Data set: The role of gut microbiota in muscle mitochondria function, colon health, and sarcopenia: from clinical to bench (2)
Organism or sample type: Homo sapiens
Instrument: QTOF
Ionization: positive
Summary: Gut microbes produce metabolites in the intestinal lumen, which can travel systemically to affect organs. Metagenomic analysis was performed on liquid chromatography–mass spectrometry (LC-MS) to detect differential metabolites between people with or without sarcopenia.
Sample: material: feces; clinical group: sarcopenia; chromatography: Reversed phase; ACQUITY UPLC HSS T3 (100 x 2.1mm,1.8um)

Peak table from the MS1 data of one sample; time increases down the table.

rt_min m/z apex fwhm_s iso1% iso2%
7.91 435.273 5.2e2 3 - -
7.92 335.219 6.3e2 34 - -
7.92 142.977 5.5e2 35 - -
7.93 209.154 1.4e3 4 - -
7.93 517.386 1.1e3 5 35 -
7.93 281.247 1.1e3 30 - -
7.93 411.271 7.6e2 3 - -
7.93 517.348 5.0e2 16 - -
7.94 228.129 5.9e2 25 - -
7.94 256.964 1.2e3 28 - -
7.95 119.085 8.7e2 4 - -
7.95 453.167 7.2e2 3 - -
7.95 91.055 3.3e2 4 - -
7.95 207.158 3.1e2 4 - -
7.95 240.987 3.1e2 7 - -
7.98 130.159 4.3e2 55 - -
7.98 95.085 2.9e2 3 - -
7.98 367.332 5.5e2 5 - -
7.98 223.169 2.9e2 18 - -
7.98 300.290 2.9e2 4 - -
7.99 462.258 9.9e2 6 33 -
7.99 408.321 3.7e2 4 - -
8.02 452.277 8.7e2 3 - -
8.02 205.143 6.9e2 35 - -
8.02 163.133 4.7e2 33 - -
8.03 497.347 3.1e2 4 - -
8.03 474.258 3.1e2 2 - -
8.03 439.357 4.4e2 2 - -
8.06 81.070 3.7e2 24 - -
8.06 525.377 3.5e2 4 - -
8.06 95.085 3.0e2 3 - -
8.07 459.382 1.5e3 3 27 -
8.07 405.352 3.2e2 2 - -
8.07 229.141 3.1e2 6 - -
8.08 493.210 6.8e2 3 - -
8.08 499.302 3.5e2 25 - -
8.09 107.967 3.9e2 34 - -
8.09 435.310 3.6e2 5 - -
8.10 312.159 1.5e3 3 - -
8.10 437.193 1.5e3 3 - -
8.10 432.238 7.3e2 3 - -
8.10 119.086 5.8e2 4 - -
8.10 457.293 3.7e2 2 - -
8.11 295.227 7.2e2 35 - -
8.11 350.316 6.1e2 5 - -
8.11 157.974 4.8e2 34 - -
8.11 338.967 4.2e2 33 - -
8.12 349.199 1.1e3 3 - -
8.12 277.180 1.0e3 4 - -
8.12 429.261 3.6e2 3 - -
8.12 531.329 3.4e2 6 - -
8.12 407.279 3.4e2 2 - -
8.12 277.216 3.0e2 4 - -
8.13 409.342 9.5e2 4 - -
8.13 379.331 3.2e2 3 - -
8.13 461.326 3.1e2 2 - -
8.14 473.286 3.9e2 5 - -
8.14 541.218 3.5e2 2 - -
8.14 505.351 3.5e2 8 - -
8.15 339.250 8.5e2 4 - -
8.15 879.544 7.9e2 2 - -
8.15 478.228 6.7e2 3 - -
8.15 595.348 5.8e2 31 - -
8.15 341.352 5.3e2 5 - -
8.15 484.240 3.7e2 3 - -
8.15 507.366 3.2e2 7 - -
8.15 527.334 3.0e2 5 - -
8.16 299.257 5.3e2 4 - -
8.17 423.362 1.7e3 3 35 -
8.17 459.382 1.0e3 3 36 -
8.18 104.993 7.1e2 33 - -
8.18 130.159 3.7e2 16 - -
8.18 95.085 3.4e2 5 - -
8.20 314.269 7.2e2 27 - -
8.21 298.246 3.1e2 12 - -
8.21 473.325 2.9e2 8 - -
8.22 309.205 5.5e2 27 - -
8.22 158.997 3.0e2 8 - -
8.23 319.224 1.2e3 16 - -
8.23 279.232 8.9e2 16 - -
8.23 262.981 5.3e2 7 - -
8.23 529.889 4.9e2 35 - -
8.23 286.310 3.8e2 10 - -
8.23 441.335 3.0e2 3 - -
8.23 499.302 2.9e2 3 - -
8.24 297.242 1.4e3 26 - -
8.25 531.328 2.9e2 3 - -
8.25 523.360 2.9e2 4 - -
8.26 449.287 5.3e2 29 - -
8.26 418.389 4.9e2 4 - -
8.27 500.258 1.5e3 2 - -
8.27 459.343 4.8e2 2 - -
8.28 929.478 6.0e2 4 53 -
8.28 490.245 3.6e2 4 - -
8.29 339.268 1.2e3 4 - -
8.29 867.511 4.4e2 2 - -
8.29 841.508 3.1e2 2 - -
8.30 889.486 4.9e2 2 - -
8.31 828.573 1.4e3 3 47 -
8.31 375.289 1.3e3 5 22 -
